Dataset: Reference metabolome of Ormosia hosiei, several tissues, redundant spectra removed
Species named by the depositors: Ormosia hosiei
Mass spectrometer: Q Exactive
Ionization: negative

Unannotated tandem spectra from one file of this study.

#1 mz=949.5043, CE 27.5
strong (>30%): 137.0601 165.0552 625.3969 787.4501
medium (5-30%): 463.3439 626.4006 788.4534
weak (<5%): 71.0126 83.0129 85.0283 101.0234 138.0636 152.0475 164.0472 166.0584 949.5063

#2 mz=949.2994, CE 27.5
strong (>30%): 108.0208 109.0288 152.0109 153.0188 177.0189 315.0728 339.0726 383.0627
medium (5-30%): 71.0127 85.0284 316.0757 401.0731 911.5027 912.5073
weak (<5%): 101.0235 113.0235 125.0237 133.0289 135.0082 163.0393 913.5101 949.3074

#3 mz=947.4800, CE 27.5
strong (>30%): 911.5028
medium (5-30%): 71.0127 73.0284 75.0077 85.0284 87.0077 99.0078 113.0236 131.0343 912.5064
weak (<5%): 83.0128 87.0441 89.0234 95.0128 101.0234 115.0393 143.0344 205.0714 455.3560 571.4015

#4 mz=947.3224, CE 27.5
strong (>30%): 166.0267 175.0033 181.0503 190.0269 205.0504 367.1041 785.2679
medium (5-30%): 119.0494 137.0239 149.0238 151.0031 164.0474 191.0328 223.0612 271.0620 352.0812 387.1074 402.1330 403.1408 417.1564 786.2719 947.3121

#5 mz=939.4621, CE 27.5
strong (>30%): 939.4617
medium (5-30%): 71.0127 73.0284 75.0076 85.0284 87.0077 99.0078 113.0236 131.0343 485.3284 643.3496
weak (<5%): 72.9919 83.0127 87.0441 95.0128 101.0235 115.0391 143.0343 553.3546 567.3332 599.3607 731.4026

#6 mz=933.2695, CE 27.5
strong (>30%): 125.0237 357.0987 519.1515 933.2688
medium (5-30%): 71.0127 83.0127 101.0234 152.0109 175.0246 287.0568 296.0697 308.0696 309.0769 312.0644 315.0726 326.0800 338.0804 339.0880 356.0909 561.1620 603.1722 807.2379

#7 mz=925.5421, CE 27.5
strong (>30%): 429.2139 451.3301
medium (5-30%): 71.0127 73.0284 83.0491 85.0285 89.0234 101.0235 113.0236 189.1282 225.1613 369.1919 387.2036 433.3186 452.3329
weak (<5%): 81.0336 83.0128 119.0343 161.0451 430.2174

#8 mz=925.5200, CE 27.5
strong (>30%): 71.0127 925.5167
medium (5-30%): 73.0284 75.0077 83.0128 85.0285 87.0077 89.0235 95.0129 96.9590 99.0078 101.0235 113.0236 125.0237 131.0343 143.0347
weak (<5%): 72.9921 87.0443 115.0392 151.0031 205.0712 439.3589

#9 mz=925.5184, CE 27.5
strong (>30%): 925.5182
medium (5-30%): 71.0127 73.0283 75.0076 85.0284 87.0077 89.0234 99.0078 101.0234 113.0236 143.0343
weak (<5%): 68.9971 72.9920 83.0128 87.0441 95.0128 103.0391 115.0392 131.0341 205.0718 439.3592 509.4003

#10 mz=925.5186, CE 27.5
strong (>30%): 71.0127 925.5183
medium (5-30%): 73.0284 75.0076 85.0284 87.0077 89.0234 95.0129 99.0078 101.0235 113.0236 131.0343 143.0343
weak (<5%): 72.9920 83.0127 85.9999 87.0440 103.0391 115.0392 205.0713 439.3586 509.4005

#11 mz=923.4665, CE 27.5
strong (>30%): 71.0127 923.4669
medium (5-30%): 73.0284 75.0076 83.0128 83.0491 85.0284 87.0077 99.0078 101.0235 113.0236 131.0343 143.0343
weak (<5%): 68.9970 72.9920 87.0442 89.0234 95.0128 115.0393 125.0237 205.0714 879.4772

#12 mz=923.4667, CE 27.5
strong (>30%): 923.4669
medium (5-30%): 71.0127 73.0284 75.0077 85.0284 87.0077 99.0078 113.0236 627.3546
weak (<5%): 83.0128 89.0233 95.0130 96.9591 101.0233 125.0237 131.0341 143.0343 469.3317 537.3575 551.3394 583.3656 715.4097

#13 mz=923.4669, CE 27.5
strong (>30%): 71.0127 923.4665
medium (5-30%): 73.0284 75.0076 85.0284 87.0077 99.0078 113.0236 131.0342 143.0344
weak (<5%): 68.9971 69.0335 72.9920 83.0128 85.9999 87.0442 89.0234 95.0129 101.0235 115.0392 205.0716 467.3187

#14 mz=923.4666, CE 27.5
strong (>30%): 923.4672
medium (5-30%): 71.0127 73.0283 75.0077 85.0284 87.0077 99.0078 113.0235 151.0032 469.3332 583.3654
weak (<5%): 72.9919 83.0129 89.0234 95.0127 101.0234 119.0496 131.0341 143.0341 467.3138 627.3534 851.4004

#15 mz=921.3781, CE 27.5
strong (>30%): 119.0494 151.0030 271.0616 849.3929
medium (5-30%): 65.0021 83.0128 93.0336 107.0129 125.0236 145.0288 177.0188 850.3954 877.3855
weak (<5%): 71.0126 116.9277 152.0068 165.0187 169.0139 187.0396 272.0654 729.3367 878.3939

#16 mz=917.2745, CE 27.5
strong (>30%): 119.0495 151.0031 271.0618 579.1730 647.1632
medium (5-30%): 65.0021 71.0127 83.0128 88.9870 93.0336 96.9591 101.0235 107.0129 125.0237 145.0290 177.0190 284.0334 299.0569 459.1163 580.1768 648.1674 917.2768

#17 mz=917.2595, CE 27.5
strong (>30%): 99.0442 125.0237 431.1204
medium (5-30%): 71.0127 97.0285 101.0235 329.0883 485.1310
weak (<5%): 69.0335 85.0285 126.0272 143.0340 161.0451 177.0186 203.0556 243.0877 369.1199 432.1246

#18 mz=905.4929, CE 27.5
strong (>30%): 905.4920
medium (5-30%): 71.0127 75.0076 85.0284 89.0233 99.0077 101.0235 113.0236 125.0235
weak (<5%): 68.9970 69.0334 72.9919 73.0284 83.0127 87.0077 95.0128 97.0285 119.0339 139.0030 157.0133 161.0450 565.3914

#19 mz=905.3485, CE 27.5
strong (>30%): 335.0569 425.0883 545.1310
medium (5-30%): 71.0127 101.0235 113.0235 117.0338 125.0236 137.0601 161.0237 165.0553 173.0240 269.0461 287.2236 305.0467 306.0540 307.0620 365.0670 455.0993 546.1358 833.3613
weak (<5%): 699.4001

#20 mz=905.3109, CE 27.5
strong (>30%): 283.0618 311.0567 431.0991
medium (5-30%): 117.0337 341.0673 432.1025
weak (<5%): 149.0238 161.0238 163.0397 268.0381 281.0465 284.0652 312.0600 323.0564

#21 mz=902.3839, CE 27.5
strong (>30%): 62.9841 78.9579 125.1107 151.0030 183.1334 340.1313 590.8149 839.3846
medium (5-30%): 71.0128 127.0197 225.1531

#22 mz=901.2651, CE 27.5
strong (>30%): 83.0128 125.0237 443.1565
medium (5-30%): 71.0127 73.0284 85.0284 97.0285 99.0079 99.0441 101.0235 113.0236 143.0341 161.0450 245.0668 269.1038 371.0998 383.1360 401.1463 425.1459 431.1191 444.1606
weak (<5%): 89.0234

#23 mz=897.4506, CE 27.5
strong (>30%): 71.0127 853.4606
medium (5-30%): 73.0284 83.0128 85.0284 89.0234 99.0079 101.0234 113.0236 125.0236 161.0449 811.4481 837.4682 854.4641
weak (<5%): 87.0076 95.0129 96.9593 97.0283 143.0345 471.3480 691.4054 795.4578

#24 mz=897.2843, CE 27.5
strong (>30%): 807.2525 897.2823
medium (5-30%): 71.0128 96.9592 113.0235 149.0239 190.0269 191.0345 205.0506 365.1042 379.1201 395.1145 407.1153 409.1301 423.1096 437.1243 438.1328 439.1398 777.2419 808.2537 837.2622 879.2737

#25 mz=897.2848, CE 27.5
strong (>30%): 190.0268 205.0504 735.2309
medium (5-30%): 149.0237 164.0473 175.0031 223.0614 323.0921 351.0874 352.0956 365.1035 366.1110 367.1194 736.2343
weak (<5%): 71.0127 85.0284 96.9592 125.0236 176.0112 191.0341 309.0414 353.0987

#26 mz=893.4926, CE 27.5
strong (>30%): 71.0127 893.4926
medium (5-30%): 73.0284 75.0077 85.0285 87.0077 99.0078 113.0236 131.0343 143.0343
weak (<5%): 68.9971 72.9921 83.0128 85.9999 87.0441 89.0233 95.0128 101.0235 115.0392 205.0717 437.3443 507.3864

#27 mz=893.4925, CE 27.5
strong (>30%): 71.0127 893.4922
medium (5-30%): 73.0284 75.0076 85.0284 87.0077 99.0078 113.0236 131.0343 143.0343
weak (<5%): 68.9971 72.9920 83.0128 85.9999 87.0441 89.0233 95.0128 101.0234 103.0391 115.0392 205.0717 437.3431

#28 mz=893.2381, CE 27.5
strong (>30%): 125.0237
medium (5-30%): 83.0128 176.0111 191.0347 893.2365
weak (<5%): 71.0126 108.0211 126.0271 152.0110 177.0187 245.0672 479.1208 521.1312

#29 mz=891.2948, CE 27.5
strong (>30%): 135.0444 315.1244 477.1777
medium (5-30%): 83.0128 101.0234 109.0286 121.0287 125.0237 147.0446 193.0868 245.0669 316.1276 519.1882 561.1990
weak (<5%): 71.0127 91.0543 113.0235 148.0524 167.0709 270.0905 459.1672 478.1810

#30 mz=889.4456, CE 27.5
strong (>30%): 137.0601 165.0552 641.3921 683.4027 845.4554
medium (5-30%): 71.0127 479.3384 623.3817 642.3954 785.4350 846.4591
weak (<5%): 61.9872 85.0285 101.0235 125.0236 138.0635 151.0396 164.0472 166.0583 191.0711 684.4070 803.4473

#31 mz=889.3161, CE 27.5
strong (>30%): 125.0237 287.0568
medium (5-30%): 161.0239 285.0410 288.0602 517.0997
weak (<5%): 61.9872 71.0127 83.0128 96.9593 126.0271 133.0290 149.0237 167.0348 177.0189 229.0142 269.0460 271.0615 449.1088 518.1040

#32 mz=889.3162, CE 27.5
strong (>30%): 125.0237
medium (5-30%): 61.9872 161.0239 193.0140 287.0569 449.1089 517.1000
weak (<5%): 71.0127 83.0128 85.0285 101.0234 108.0208 109.0288 126.0269 133.0289 137.0238 149.0239 151.0034 152.0108 177.0187 285.0411 518.1028

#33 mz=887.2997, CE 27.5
strong (>30%): 419.1509 581.2041
medium (5-30%): 420.1539 582.2069 623.2149 887.2960
weak (<5%): 99.0441 101.0235 125.0237 267.0666 391.1552

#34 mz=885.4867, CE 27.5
strong (>30%): 61.9872 183.1387 277.2180 885.4870
medium (5-30%): 71.0127 89.0234 101.0236 113.0235 165.1282 397.1357
weak (<5%): 72.9919 73.0281 83.0128 85.0284 87.0075 119.0342 125.0237 143.0345 179.0560 209.1183 227.1287 278.2216

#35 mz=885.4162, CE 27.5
strong (>30%): 61.9872 71.0127 89.0234 101.0234 113.0235 437.1823 455.1929
medium (5-30%): 73.0284 83.0128 85.0285 96.9593 119.0341 125.0238 137.0238 161.0449 179.0554 189.1284 285.0408 387.2033 453.1779 497.2036 825.3869

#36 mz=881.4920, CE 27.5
strong (>30%): 881.4924
medium (5-30%): 71.0127 73.0284 75.0076 85.0284 99.0078 101.0235 113.0235 131.0343
weak (<5%): 61.9871 68.9970 72.9919 83.0128 89.0234 95.0129 96.9590 129.0184 191.0556 439.3593 509.3996 837.4634 863.4766

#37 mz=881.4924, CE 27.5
strong (>30%): 71.0127 881.4918
medium (5-30%): 73.0283 75.0076 85.0284 89.0234 99.0078 113.0235 131.0342 191.0557
weak (<5%): 68.9970 72.9919 83.0127 87.0078 95.0128 96.9591 101.0233 149.0448 157.0136 439.3593 509.3998 863.4814

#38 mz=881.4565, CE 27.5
strong (>30%): 471.3499 837.4649
medium (5-30%): 61.9873 71.0127 73.0282 83.0128 85.0284 89.0232 96.9591 101.0235 113.0236 615.3937 633.3970 675.4136 676.4119 795.4573 838.4702
weak (<5%): 87.0073 99.0078 119.0342 161.0450 616.3963

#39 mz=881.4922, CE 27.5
strong (>30%): 881.4923
medium (5-30%): 61.9872 71.0127 75.0076 85.0285 89.0234 99.0078 101.0235 113.0236
weak (<5%): 68.9971 72.9920 73.0282 83.0128 87.0077 95.0128 96.9590 119.0345 125.0236 139.0030 157.0139 161.0444 439.3593

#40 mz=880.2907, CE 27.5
strong (>30%): 119.0495 177.0189 297.0773 718.2369 880.2900
medium (5-30%): 71.0126 91.0180 109.0286 133.0288 145.0289 151.0394 163.0033 187.0397 189.0190 191.0347 246.0775 309.0776 366.1356 572.1776 605.1888 674.2465 700.2258

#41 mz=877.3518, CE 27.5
strong (>30%): 163.0395 178.0631 193.0867 403.1769
medium (5-30%): 61.9872 179.0709 209.0818 613.2659
weak (<5%): 71.0127 96.9592 125.0236 135.0442 164.0467 194.0580 194.0897 404.1792 419.1693 445.1870 614.2722

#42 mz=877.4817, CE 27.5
strong (>30%): 197.1181 255.2332 877.4816
medium (5-30%): 71.0127 89.0234 101.0234 179.1073
weak (<5%): 69.0335 69.8867 73.0282 85.0285 87.0076 97.0285 113.0235 119.0340 125.0235 151.1120 161.0968 209.1181 241.1084 256.2374 397.1344

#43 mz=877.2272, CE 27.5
strong (>30%): 124.0159 125.0237 149.9952 168.0060 877.2277
medium (5-30%): 123.0081 151.0036 169.0137 331.0689 463.1084
weak (<5%): 69.0335 71.0128 83.0128 95.0127 97.0285 101.0233 113.0235 149.0234 167.0345 179.0344 445.0995

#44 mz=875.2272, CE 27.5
strong (>30%): 83.0128 125.0237 284.0332 299.0566 461.1099 503.1207
medium (5-30%): 61.9872 71.0127 101.0235 113.0235 245.0669 255.0302 269.0453 283.0256 285.0380 297.0411 298.0487 300.0602 504.1233 545.1315 749.1956 875.2208

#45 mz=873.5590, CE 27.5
strong (>30%): 293.2129
medium (5-30%): 294.2159
weak (<5%): 139.1122 191.1803 247.2075 255.2329

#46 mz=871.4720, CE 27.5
strong (>30%): 71.0127 101.0235 811.4504
medium (5-30%): 61.9872 73.0284 83.0128 85.0285 87.0077 89.0234 99.0079 113.0236 125.0239 161.0450 193.0865 439.1982 812.4541
weak (<5%): 88.9870 95.0130 96.9592 119.0344 163.0397 269.0451

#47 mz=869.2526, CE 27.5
strong (>30%): 108.0208 152.0109 153.0188 315.0728
medium (5-30%): 61.9872 109.0287 297.0622 316.0762 409.1296 869.2473
weak (<5%): 71.0127 85.0284 95.0128 96.9591 101.0235 113.0234 177.0188 339.0724 383.0622 394.1053 459.1158 707.1971

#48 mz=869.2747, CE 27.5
strong (>30%): 83.0128 166.0268 181.0504 417.1566 869.2738
medium (5-30%): 99.0079 101.0235 127.0030 137.0238 141.0186 151.0032 387.1088 402.1326 403.1407 707.2205
weak (<5%): 71.0128 113.0237 125.0239 167.0335 182.0536 388.1169 418.1592

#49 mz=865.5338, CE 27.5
strong (>30%): 277.2178 309.2078
medium (5-30%): 235.0824 253.0932 278.2212 291.1973
weak (<5%): 71.0127 89.0235 101.0234 113.0237 161.0451 195.1390 221.1546 310.2114

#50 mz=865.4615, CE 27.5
strong (>30%): 71.0127 821.4711
medium (5-30%): 61.9872 73.0284 83.0128 85.0285 89.0233 96.9591 101.0234 113.0233 455.3549 599.3950 617.4059 659.4164 660.4222 779.4633 822.4753
weak (<5%): 99.0078 125.0235 456.3518 505.2220 805.4336

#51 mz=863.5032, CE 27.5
strong (>30%): 183.1389 255.2334 863.5028
medium (5-30%): 71.0127 85.0283 89.0234 101.0234 397.1364
weak (<5%): 72.9918 73.0283 83.0126 87.0076 97.0284 113.0238 119.0340 125.0236 161.0450 165.1277 221.0671 227.1290 235.0822 256.2364

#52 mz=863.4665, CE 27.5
strong (>30%): 137.0601 165.0552 479.3387 641.3918
medium (5-30%): 61.9871 71.0128 96.9590 335.0565 455.0991 480.3417 575.1420 642.3947
weak (<5%): 73.0284 85.0285 89.0234 101.0235 113.0236 117.0339 269.0461 307.0634 464.3147 576.1426

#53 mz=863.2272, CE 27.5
strong (>30%): 125.0236
medium (5-30%): 83.0128 161.0238 863.2216
weak (<5%): 71.0127 126.0270 133.0290 245.0666 287.0553 449.1086 491.1203 533.1316 737.1933

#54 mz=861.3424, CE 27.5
strong (>30%): 83.0128
medium (5-30%): 71.0127 85.0284 89.0234 101.0234 113.0236 125.0237 161.0449 245.0669 371.0991 471.2244
weak (<5%): 73.0283 84.0161 97.0285 99.0442 143.0346 189.1283 285.0419 387.2033 472.2273 513.2338

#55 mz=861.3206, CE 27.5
strong (>30%): 163.0395 178.0631 193.0867
medium (5-30%): 61.9872 179.0704 194.0900 209.0817 403.1769 613.2673
weak (<5%): 71.0126 135.0443 164.0463 194.0587 404.1793 445.1877

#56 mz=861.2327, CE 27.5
strong (>30%): 108.0208 152.0109 861.2324
medium (5-30%): 71.0127 109.0288 125.0236 153.0188 429.1045 447.1151 489.1261
weak (<5%): 83.0127 85.0284 97.0285 99.0079 101.0236 113.0235 163.0396 315.0732 735.2014

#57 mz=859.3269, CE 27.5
strong (>30%): 83.0128 153.0915 245.0669 385.1876 469.2087
medium (5-30%): 71.0127 73.0283 85.0284 89.0234 101.0235 113.0236 125.0236 151.0760 152.0836 161.0449 205.1232 223.1338 367.1772 371.0991 427.1984 470.2113 511.2192

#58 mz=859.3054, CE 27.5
strong (>30%): 134.0366 150.0316 165.0552 193.0503
medium (5-30%): 71.0126 122.0365 137.0236 149.0240 149.0603 160.0161 175.0397 178.0268 195.0661 341.1032 371.1143 389.1248 663.2308
weak (<5%): 61.9872 96.9591 101.0233 121.0287 194.0535

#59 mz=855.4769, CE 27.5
strong (>30%): 795.4551
medium (5-30%): 61.9872 71.0127 73.0284 85.0284 89.0233 101.0235 113.0236 153.0188 297.0616 471.3486 633.4019 693.1815 796.4588
weak (<5%): 83.0126 96.9592 99.0076 109.0286 125.0239 395.1163 615.3890 634.4075

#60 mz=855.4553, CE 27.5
strong (>30%): 325.1452
medium (5-30%): 109.0287 121.0287 135.0445 147.0446 161.0602 177.0917 189.0919 203.1076 215.1078 293.2131 326.1487
weak (<5%): 91.0542 108.0208 133.0289 134.0367 147.0809 148.0527 173.0602 253.0936 256.0744
